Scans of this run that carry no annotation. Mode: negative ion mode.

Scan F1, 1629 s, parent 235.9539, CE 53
mz <- c(177.196, 91.993, 91.988, 83.878, 61.988)
intensity <- c(3.83, 7.39, 5.47, 3.29, 100.00)

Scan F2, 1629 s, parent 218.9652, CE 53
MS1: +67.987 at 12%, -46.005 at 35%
mz <- c(195.071, 154.949, 109.992, 91.995, 91.990, 68.996, 61.988)
intensity <- c(12.61, 73.34, 9.64, 9.58, 17.08, 51.51, 100.00)

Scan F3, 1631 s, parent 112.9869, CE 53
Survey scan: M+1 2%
mz <- c(112.987, 68.996)
intensity <- c(4.53, 100.00)

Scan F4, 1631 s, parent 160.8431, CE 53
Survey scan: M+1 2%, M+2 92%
mz <- c(160.843, 83.791, 73.030, 67.772, 61.289, 59.014, 55.394)
intensity <- c(100.00, 1.37, 1.92, 1.32, 1.25, 1.58, 1.24)

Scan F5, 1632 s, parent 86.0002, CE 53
mz <- c(86.000, 84.347, 51.220, 50.793)
intensity <- c(100.00, 10.24, 10.14, 8.84)

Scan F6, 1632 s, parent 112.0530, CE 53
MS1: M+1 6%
mz <- c(112.053, 106.997, 92.125, 62.275)
intensity <- c(100.00, 8.94, 9.67, 8.38)

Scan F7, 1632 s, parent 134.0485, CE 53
mz <- c(134.048, 107.038, 92.026, 91.989, 65.015, 54.903, 52.940)
intensity <- c(100.00, 30.76, 33.08, 34.11, 17.43, 18.21, 17.96)

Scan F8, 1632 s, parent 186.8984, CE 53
mz <- c(149.100, 122.896, 91.989, 81.941, 61.988)
intensity <- c(4.37, 40.89, 4.60, 3.69, 100.00)

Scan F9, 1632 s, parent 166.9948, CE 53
mz <- c(147.056, 97.977, 91.993, 68.996)
intensity <- c(24.54, 27.39, 30.44, 100.00)

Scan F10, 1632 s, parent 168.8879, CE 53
mz <- c(122.896, 110.855, 91.990, 85.043, 79.941, 61.988)
intensity <- c(100.00, 32.96, 39.60, 30.30, 29.83, 91.89)

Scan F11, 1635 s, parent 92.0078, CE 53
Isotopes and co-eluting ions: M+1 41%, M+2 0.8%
mz <- c(77.716, 69.197, 66.817, 65.125, 55.775)
intensity <- c(90.89, 100.00, 94.53, 93.96, 90.03)

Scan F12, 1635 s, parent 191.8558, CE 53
mz <- c(188.976, 163.874, 145.864, 143.866, 103.022, 91.992, 75.087, 63.993, 61.988)
intensity <- c(3.70, 31.45, 56.30, 4.02, 3.57, 4.38, 3.16, 6.02, 100.00)

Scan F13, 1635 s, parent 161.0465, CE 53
mz <- c(148.104, 91.991, 73.030)
intensity <- c(50.53, 74.93, 100.00)

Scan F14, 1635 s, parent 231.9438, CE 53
mz <- c(152.926, 146.967, 107.846, 99.927, 91.992, 72.917, 61.988)
intensity <- c(3.00, 3.48, 2.57, 10.97, 2.48, 2.51, 100.00)

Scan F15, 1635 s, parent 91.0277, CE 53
mz <- c(82.389, 61.326, 56.917)
intensity <- c(100.00, 92.33, 91.02)

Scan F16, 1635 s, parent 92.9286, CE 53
mz <- c(92.929, 80.997, 65.015, 62.927)
intensity <- c(71.48, 39.89, 100.00, 35.11)

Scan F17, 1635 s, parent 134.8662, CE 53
mz <- c(134.867, 92.026, 91.993, 89.025, 66.010, 65.015)
intensity <- c(100.00, 82.37, 12.21, 13.49, 15.62, 32.86)

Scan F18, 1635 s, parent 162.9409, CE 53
mz <- c(79.891, 69.049, 68.095, 61.988)
intensity <- c(6.43, 5.96, 6.01, 100.00)

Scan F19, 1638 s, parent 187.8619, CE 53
mz <- c(187.862, 159.880, 141.869, 61.988)
intensity <- c(5.89, 42.85, 67.82, 100.00)

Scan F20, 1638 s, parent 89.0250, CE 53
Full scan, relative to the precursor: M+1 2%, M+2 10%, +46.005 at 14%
mz <- c(89.025, 71.014, 59.845)
intensity <- c(100.00, 2.76, 2.43)

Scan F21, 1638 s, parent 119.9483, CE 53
mz <- c(61.988)
intensity <- c(100.00)

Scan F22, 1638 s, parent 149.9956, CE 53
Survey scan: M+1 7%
mz <- c(149.996, 97.027, 91.989, 62.940)
intensity <- c(100.00, 33.42, 54.59, 27.66)

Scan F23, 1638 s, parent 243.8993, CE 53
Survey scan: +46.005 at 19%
mz <- c(243.899, 220.160, 135.118, 91.992, 74.063, 72.992, 61.988)
intensity <- c(6.16, 2.73, 2.45, 3.85, 2.49, 2.56, 100.00)

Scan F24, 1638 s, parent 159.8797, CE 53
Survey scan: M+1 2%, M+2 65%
mz <- c(159.880, 141.869, 91.993, 61.988)
intensity <- c(75.93, 100.00, 13.68, 83.45)

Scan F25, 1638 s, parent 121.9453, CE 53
mz <- c(112.087, 65.955, 61.988)
intensity <- c(4.04, 2.96, 100.00)

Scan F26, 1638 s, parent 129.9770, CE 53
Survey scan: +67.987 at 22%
mz <- c(108.953, 100.018, 83.905, 61.988)
intensity <- c(2.50, 2.83, 2.02, 100.00)

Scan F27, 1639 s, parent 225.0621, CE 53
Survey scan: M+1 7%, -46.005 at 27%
mz <- c(104.930, 91.992, 89.090, 87.926, 61.989)
intensity <- c(52.05, 50.78, 22.86, 61.91, 100.00)

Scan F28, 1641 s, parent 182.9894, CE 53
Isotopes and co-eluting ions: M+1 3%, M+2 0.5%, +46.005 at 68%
mz <- c(112.987, 68.996)
intensity <- c(24.61, 100.00)

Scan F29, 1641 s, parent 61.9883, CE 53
mz <- c(61.988)
intensity <- c(100.00)

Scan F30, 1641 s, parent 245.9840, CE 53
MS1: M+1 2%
mz <- c(61.988)
intensity <- c(100.00)

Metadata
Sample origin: Mus musculus
Mass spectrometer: Thermo Q Exactive Orbitrap
Run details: time: 4 h after injection; treatment: vehicle (saline); material: duodenum intestinal content; treatment group: Vehicle; sample source: Intestinal content; chromatography: HILIC; Merck SeQuant ZIC-HILIC (150 x 2.1 mm, 5 µm)
Dataset: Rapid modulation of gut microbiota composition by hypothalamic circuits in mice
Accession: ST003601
